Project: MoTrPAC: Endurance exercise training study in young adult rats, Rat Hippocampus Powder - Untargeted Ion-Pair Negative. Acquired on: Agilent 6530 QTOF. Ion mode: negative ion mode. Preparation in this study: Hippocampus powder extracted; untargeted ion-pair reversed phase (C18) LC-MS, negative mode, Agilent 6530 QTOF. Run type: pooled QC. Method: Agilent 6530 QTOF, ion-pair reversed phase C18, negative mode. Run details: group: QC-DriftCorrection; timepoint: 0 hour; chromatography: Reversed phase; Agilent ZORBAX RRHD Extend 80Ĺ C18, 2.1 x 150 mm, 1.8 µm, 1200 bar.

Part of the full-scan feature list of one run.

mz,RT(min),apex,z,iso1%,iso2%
994.534,15.57,1.3e3,1,72,-
880.569,15.57,1.2e3,1,59,-
578.346,15.57,1.2e3,-,-,-
704.385,15.57,1.2e3,-,-,-
1150.800,15.57,1.1e3,-,-,-
644.336,15.57,9.7e2,-,-,-
796.435,15.58,3.9e3,1,46,-
485.144,15.58,3.7e3,-,-,-
799.412,15.58,3.5e3,1,51,-
555.191,15.58,3.0e3,-,-,-
558.261,15.58,2.6e3,1,49,-
716.234,15.58,2.4e3,-,-,-
487.140,15.58,1.5e3,-,-,-
886.191,15.58,1.5e3,-,-,-
1038.684,15.58,1.5e3,-,-,-
704.411,15.58,1.4e3,-,-,-
538.349,15.58,1.2e3,-,-,-
736.405,15.58,1.1e3,-,-,-
782.566,15.58,1.1e3,1,73,-
971.170,15.58,1.1e3,-,-,-
918.531,15.58,1.1e3,-,-,-
631.257,15.60,4.0e3,-,-,-
390.268,15.60,3.6e3,-,-,-
801.217,15.60,2.4e3,-,-,-
541.327,15.60,2.1e3,-,-,-
743.444,15.60,1.8e3,-,-,-
520.312,15.60,1.6e3,-,-,-
692.419,15.60,1.2e3,-,-,-
707.391,15.60,1.2e3,-,-,-
609.350,15.60,1.1e3,-,-,-
1049.843,15.60,1.1e3,1,83,-
872.504,15.60,1.1e3,-,-,-
407.259,15.60,1.0e3,-,-,-
511.303,15.62,3.6e3,1,38,-
873.501,15.62,1.9e3,1,63,-
682.390,15.62,1.5e3,-,-,-
812.585,15.62,1.2e3,-,-,-
402.297,15.62,9.6e2,-,-,-
690.431,15.63,3.0e3,-,-,-
494.299,15.63,3.0e3,1,38,-
800.575,15.63,2.4e3,1,59,-
575.373,15.63,1.9e3,1,44,-
626.315,15.63,1.9e3,-,-,-
589.389,15.63,1.5e3,-,-,-
925.605,15.65,3.9e3,1,49,-
687.457,15.65,3.7e3,1,32,-
1032.565,15.65,3.3e3,1,49,-
1117.541,15.65,3.2e3,1,37,-
947.583,15.65,2.9e3,-,-,-
629.280,15.65,2.2e3,-,-,-
572.334,15.65,2.2e3,-,-,-
957.632,15.65,1.5e3,-,-,-
595.323,15.65,1.5e3,1,48,-
983.648,15.65,1.5e3,1,66,-
714.257,15.65,1.3e3,-,-,-
241.217,15.65,1.3e3,-,-,-
130.944,15.65,1.2e3,-,-,-
723.373,15.65,1.1e3,-,-,-
650.368,15.65,1.1e3,1,46,-
921.550,15.65,1.0e3,-,-,-
772.438,15.65,1.0e3,-,-,-
789.595,15.65,1.0e3,-,-,-
663.458,15.67,3.7e3,1,35,-
764.522,15.67,3.2e3,1,42,-
449.188,15.67,2.9e3,-,-,-
583.469,15.67,2.8e3,1,35,-
774.565,15.67,2.4e3,1,55,-
528.216,15.67,2.3e3,-,-,-
907.677,15.67,1.7e3,-,-,-
531.192,15.67,1.7e3,-,-,-
607.243,15.67,1.1e3,-,-,-
610.219,15.67,1.1e3,-,-,-
849.499,15.67,1.1e3,-,-,-
948.869,15.67,1.1e3,-,-,-
739.414,15.67,1.0e3,-,-,-
1142.117,15.68,4.0e3,1,30,-
568.358,15.68,3.6e3,1,39,-
609.522,15.68,2.6e3,-,-,-
666.431,15.68,2.4e3,1,54,-
525.243,15.68,1.8e3,-,-,-
883.677,15.68,1.1e3,-,-,-
718.417,15.68,1.1e3,-,-,-
947.866,15.68,1.0e3,-,-,-
711.285,15.68,9.7e2,-,-,-
567.342,15.70,3.9e3,-,-,-
998.167,15.70,3.6e3,1,38,-
389.300,15.70,3.4e3,-,-,-
634.337,15.70,2.7e3,-,-,-
923.525,15.70,1.7e3,-,-,-
921.508,15.70,1.5e3,-,-,-
822.272,15.70,1.0e3,-,-,-
564.366,15.72,2.7e3,1,35,-
626.344,15.72,2.7e3,1,38,-
438.298,15.72,1.5e3,-,-,-
939.522,15.72,1.1e3,1,72,-
621.336,15.73,1.7e3,-,-,-
920.545,15.73,1.2e3,-,-,-
824.469,15.73,1.0e3,-,-,-
480.309,15.75,3.9e3,-,-,-
414.226,15.75,2.3e3,-,-,-
930.516,15.75,1.1e3,-,-,-
713.298,15.75,1.1e3,-,-,-
914.503,15.75,9.7e2,-,-,-
805.442,15.77,3.2e3,1,60,32
540.366,15.77,3.0e3,1,53,-
627.433,15.77,2.8e3,-,-,-
909.544,15.77,1.0e3,-,-,-
952.401,15.78,2.8e3,1,48,22
925.263,15.78,2.7e3,-,-,-
841.290,15.78,1.4e3,-,-,-
628.316,15.78,1.2e3,-,-,-
798.274,15.78,1.2e3,-,-,-
771.441,15.78,1.1e3,1,63,-
929.510,15.78,9.9e2,-,-,-
464.313,15.80,3.2e3,1,47,-
267.233,15.80,1.4e3,-,-,-
924.528,15.80,1.1e3,-,-,-
572.329,15.80,1.1e3,-,-,-
932.527,15.80,1.0e3,-,-,-
415.306,15.82,3.4e3,1,33,-
494.328,15.82,1.2e3,-,-,-
912.488,15.82,9.7e2,-,-,-
1032.368,15.83,2.2e3,1,45,-
905.510,15.83,1.3e3,-,-,-
963.533,15.83,1.2e3,-,-,-
548.344,15.83,9.7e2,-,-,-
506.327,15.85,1.7e3,-,-,-
947.523,15.85,1.4e3,-,-,-
896.492,15.85,1.2e3,-,-,-
112.986,15.85,9.7e2,-,-,-
389.300,15.87,3.8e3,-,-,-
701.399,15.87,2.5e3,1,43,-
610.374,15.87,2.2e3,-,-,-
1054.350,15.87,1.1e3,-,-,-
824.293,15.87,1.0e3,-,-,-
844.495,15.87,9.9e2,-,-,-
596.357,15.88,3.0e3,1,38,-
611.371,15.88,2.6e3,1,53,-
486.876,15.88,2.0e3,-,-,-
898.507,15.88,1.9e3,1,44,-
712.440,15.88,1.8e3,1,46,-
953.040,15.88,1.6e3,-,-,-
877.501,15.88,1.4e3,-,-,-
698.424,15.88,1.2e3,-,-,-
786.379,15.88,1.1e3,-,-,-
546.319,15.88,1.1e3,-,-,-
842.482,15.88,1.0e3,-,-,-
1166.696,15.90,4.4e3,-,-,-
305.249,15.90,2.3e3,-,-,-
800.393,15.90,1.5e3,-,-,-
939.540,15.90,1.2e3,-,-,-
965.535,15.90,1.1e3,-,-,-
909.267,15.90,1.0e3,-,-,-
566.382,15.92,2.6e3,1,44,-
907.529,15.92,2.5e3,-,-,-
390.226,15.92,1.7e3,-,-,-
904.554,15.92,1.4e3,-,-,-
905.518,15.92,1.2e3,-,-,-
387.253,15.92,1.1e3,-,-,-
900.522,15.92,9.9e2,-,-,-
552.352,15.93,3.1e3,1,40,-
401.899,15.93,2.0e3,-,-,-
949.537,15.93,1.3e3,1,87,-
680.417,15.93,1.2e3,-,-,-
1075.152,15.95,3.0e3,1,44,-
1160.130,15.95,2.6e3,1,31,-
1012.181,15.95,2.4e3,1,41,-
574.333,15.95,1.7e3,-,-,-
828.500,15.95,1.2e3,-,-,-
744.288,15.95,1.1e3,-,-,-
59.015,15.97,4.4e3,-,-,-
905.197,15.97,4.3e3,1,27,-
990.175,15.97,3.5e3,1,37,-
562.355,15.97,2.4e3,1,30,-
647.291,15.97,2.2e3,-,-,-
499.365,15.97,1.1e3,-,-,-
692.419,15.97,1.1e3,-,-,-
829.267,15.97,1.0e3,-,-,-
1062.644,15.97,1.0e3,1,81,-
415.307,15.98,3.1e3,-,-,-
1088.651,15.98,2.9e3,1,59,29
568.360,15.98,1.6e3,-,-,-
790.584,15.98,1.2e3,-,-,-
1173.627,16.00,2.0e3,1,62,-
834.332,16.00,1.6e3,-,-,-
789.443,16.00,1.6e3,-,-,-
820.518,16.00,9.7e2,-,-,-
749.359,16.02,2.9e3,1,35,-
1105.740,16.02,2.4e3,1,76,35
746.383,16.02,2.0e3,-,-,-
837.310,16.02,1.9e3,1,49,-
1051.518,16.02,1.1e3,1,75,-
752.332,16.03,3.0e3,1,43,-
508.340,16.03,2.9e3,1,43,-
1030.553,16.03,1.5e3,-,-,-
611.525,16.03,1.4e3,-,-,-
502.246,16.03,1.2e3,-,-,-
1138.821,16.03,1.2e3,1,45,-
1190.718,16.03,1.1e3,1,72,-
828.613,16.03,1.0e3,-,-,-
